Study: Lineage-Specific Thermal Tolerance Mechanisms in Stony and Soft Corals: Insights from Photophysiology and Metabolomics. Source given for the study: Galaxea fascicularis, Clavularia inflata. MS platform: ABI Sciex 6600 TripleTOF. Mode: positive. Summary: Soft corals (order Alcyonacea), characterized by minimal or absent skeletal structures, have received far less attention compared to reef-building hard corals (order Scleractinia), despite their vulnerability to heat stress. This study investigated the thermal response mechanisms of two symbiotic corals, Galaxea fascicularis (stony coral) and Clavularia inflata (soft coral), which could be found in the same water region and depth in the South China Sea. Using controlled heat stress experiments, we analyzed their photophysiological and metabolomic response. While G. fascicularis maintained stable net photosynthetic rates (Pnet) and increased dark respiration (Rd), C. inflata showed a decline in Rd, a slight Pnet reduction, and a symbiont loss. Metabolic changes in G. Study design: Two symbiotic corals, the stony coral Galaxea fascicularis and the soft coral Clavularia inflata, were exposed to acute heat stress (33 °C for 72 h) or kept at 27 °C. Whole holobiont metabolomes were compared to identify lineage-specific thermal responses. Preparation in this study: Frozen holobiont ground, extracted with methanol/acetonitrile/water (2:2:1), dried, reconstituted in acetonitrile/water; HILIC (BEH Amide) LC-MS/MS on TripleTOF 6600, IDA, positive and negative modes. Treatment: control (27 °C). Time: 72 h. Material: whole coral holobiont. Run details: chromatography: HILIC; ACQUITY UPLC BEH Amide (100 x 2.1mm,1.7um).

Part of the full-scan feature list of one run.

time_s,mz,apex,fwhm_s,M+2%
78,565.245,1.7e6,7,-
78,127.073,1.4e6,56,-
78,191.154,1.4e6,21,-
78,254.153,1.3e6,15,-
78,703.269,1.3e6,28,-
78,919.792,2.9e6,7,-
78,151.123,2.3e6,75,-
78,138.066,1.5e6,94,-
78,178.098,1.4e6,55,-
78,99.081,1.4e6,65,-
78,295.092,1.3e6,16,-
78,719.241,1.3e6,42,-
78,85.048,1.1e6,11,-
79,732.578,5.5e6,8,-
79,370.368,2.9e6,9,-
79,535.874,1.6e6,5,-
79,525.220,1.5e6,7,-
79,596.413,1.4e6,8,-
79,109.029,1.4e6,10,-
79,354.373,1.3e6,3,-
79,110.060,1.1e6,38,-
79,819.291,1.1e6,16,-
80,544.387,1.1e7,9,-
80,74.060,3.6e6,41,-
80,585.417,2.9e6,11,-
80,784.525,2.1e6,12,-
80,990.578,1.7e6,16,-
80,933.807,1.5e6,6,-
80,905.776,1.8e6,4,-
80,187.072,1.7e6,18,-
80,710.594,1.6e6,7,-
80,660.252,1.2e6,5,-
80,168.113,1.1e6,7,-
81,168.066,7.6e6,18,-
81,706.562,2.3e6,7,-
81,300.203,1.8e6,11,-
81,537.379,1.6e6,7,-
81,144.066,8.9e6,18,-
81,283.175,2.7e6,8,-
81,891.760,2.1e6,5,-
81,813.298,1.3e6,48,-
82,608.257,1.2e6,12,-
82,988.563,1.1e6,11,-
83,586.372,3.0e6,11,-
83,215.104,2.0e6,35,-
83,569.385,1.3e6,9,-
83,635.256,1.1e6,22,-
84,124.087,1.2e7,79,-
84,125.071,3.0e6,88,-
84,547.404,2.1e6,11,-
84,207.138,1.7e6,5,-
84,534.400,1.7e6,11,-
84,291.272,1.5e6,19,-
84,684.578,1.1e6,3,-
85,335.222,1.4e7,9,-
85,972.568,9.6e6,24,-
85,299.201,5.3e6,9,-
85,415.135,1.9e6,11,-
85,316.321,1.4e6,5,-
85,207.124,1.3e6,52,-
85,165.091,1.2e6,10,-
85,88.514,3.2e6,5,-
85,704.226,3.0e6,53,-
85,979.538,2.8e6,23,-
85,977.524,2.3e6,22,-
85,359.258,1.9e6,36,-
85,162.998,1.4e6,16,-
85,634.454,1.2e6,20,-
85,291.195,1.1e6,14,-
86,974.583,1.2e7,24,22
86,566.401,8.1e6,8,-
86,954.559,1.7e6,23,-
86,154.061,1.3e6,32,-
87,572.504,1.1e7,6,10
87,734.557,9.0e6,6,-
87,973.572,5.6e6,26,-
87,554.493,4.2e6,6,-
87,774.549,4.0e6,7,-
87,556.382,3.3e6,9,-
87,533.371,2.6e6,11,-
87,319.114,2.5e6,8,-
87,166.098,1.9e6,58,-
87,956.574,1.7e6,22,-
87,656.547,1.7e6,5,-
87,229.082,1.2e6,5,-
87,948.567,1.0e7,26,-
87,752.560,5.5e6,33,16
87,289.180,1.6e6,9,-
87,564.159,1.3e6,44,-
87,559.393,1.2e6,5,-
88,175.087,4.2e6,13,-
88,140.107,3.0e6,75,-
88,953.521,2.1e6,29,-
88,380.279,1.5e6,4,-
88,97.068,1.2e6,20,-
88,224.093,1.2e6,18,-
89,395.316,1.5e7,5,-
89,946.552,6.7e6,24,-
89,760.533,3.4e6,5,-
89,570.488,2.3e6,7,-
89,177.091,1.5e6,5,-
89,611.466,1.3e6,17,-
89,376.321,1.3e6,7,-
89,195.102,1.3e6,6,-
89,732.541,1.2e6,5,-
89,720.541,8.1e6,7,-
89,558.488,6.9e6,6,-
89,875.614,4.4e6,20,-
89,359.295,2.7e6,5,-
89,738.550,1.9e6,8,-
89,540.478,1.7e6,6,-
89,928.541,1.6e6,22,-
89,560.503,1.5e6,5,-
89,547.327,1.2e6,5,-
89,265.119,1.1e6,7,-
90,403.284,1.3e7,7,-
90,98.071,1.2e7,86,-
90,588.414,5.7e6,9,-
90,375.214,5.5e6,9,-
90,370.259,4.9e6,6,-
90,582.364,4.3e6,7,-
90,148.087,3.9e6,65,-
90,161.082,3.9e6,73,-
90,73.076,3.5e6,59,-
90,94.065,3.4e6,48,-
90,311.237,3.2e6,7,-
90,587.320,2.9e6,7,-
90,173.082,2.8e6,68,-
90,176.093,2.8e6,65,-
90,177.114,2.7e6,38,-
90,200.093,2.4e6,47,-
90,172.087,2.3e6,63,-
90,123.067,2.1e6,15,-
90,174.077,1.9e6,66,-
90,384.274,1.9e6,7,-
90,146.071,1.9e6,32,-
90,164.118,1.8e6,49,-
90,519.356,1.7e6,13,-
90,202.109,1.5e6,65,-
90,329.247,1.5e6,5,-
90,344.228,1.5e6,10,-
90,607.436,1.4e6,24,-
90,385.274,1.3e6,5,-
90,227.129,1.3e6,11,-
90,212.093,1.3e6,43,-
90,211.098,1.3e6,36,-
90,239.104,1.3e6,12,-
90,225.113,1.3e6,14,-
90,227.104,1.2e6,11,-
90,163.123,1.1e6,17,-
90,423.287,1.1e6,5,-
91,175.098,3.9e6,55,-
91,242.284,3.0e6,19,-
91,108.081,2.8e6,51,-
91,120.056,2.8e6,88,-
91,139.098,2.5e6,51,-
91,188.093,2.3e6,50,-
91,176.118,2.3e6,45,-
91,162.077,2.2e6,80,-
91,214.109,2.0e6,54,-
91,158.071,2.0e6,28,-
91,188.118,1.9e6,49,-
91,186.103,1.8e6,43,-
91,159.092,1.7e6,37,-
91,161.107,1.7e6,53,-
91,184.087,1.5e6,42,-
91,827.314,1.4e6,54,-
91,705.226,1.4e6,57,-
91,951.509,1.4e6,30,-
91,200.118,1.2e6,19,-
91,194.154,1.2e6,43,-
91,190.134,1.1e6,15,-
91,154.123,3.4e6,80,-
91,96.956,2.4e6,20,-
91,327.201,1.6e6,7,-
91,228.124,1.4e6,15,-
91,783.293,1.3e6,11,-
91,333.326,1.3e6,12,-
91,527.322,1.3e6,10,-
92,505.340,1.6e7,12,-
92,478.329,6.4e6,12,-
92,111.092,4.6e6,74,-
92,160.087,3.4e6,51,-
92,138.103,3.1e6,55,-
92,147.092,1.9e6,26,-
92,930.557,1.8e6,21,-
92,98.097,1.5e6,71,-
92,190.097,1.1e6,9,-
93,110.071,1.2e7,65,-
93,95.061,8.5e6,56,-
93,406.353,5.5e6,7,-
93,149.082,4.0e6,59,-
93,377.269,3.5e6,8,-
93,85.076,3.4e6,62,-
93,135.067,3.2e6,61,-
93,87.055,3.0e6,85,-
93,99.067,2.6e6,63,-
93,165.114,2.3e6,58,-
93,150.103,2.3e6,45,-
93,140.093,2.1e6,24,-
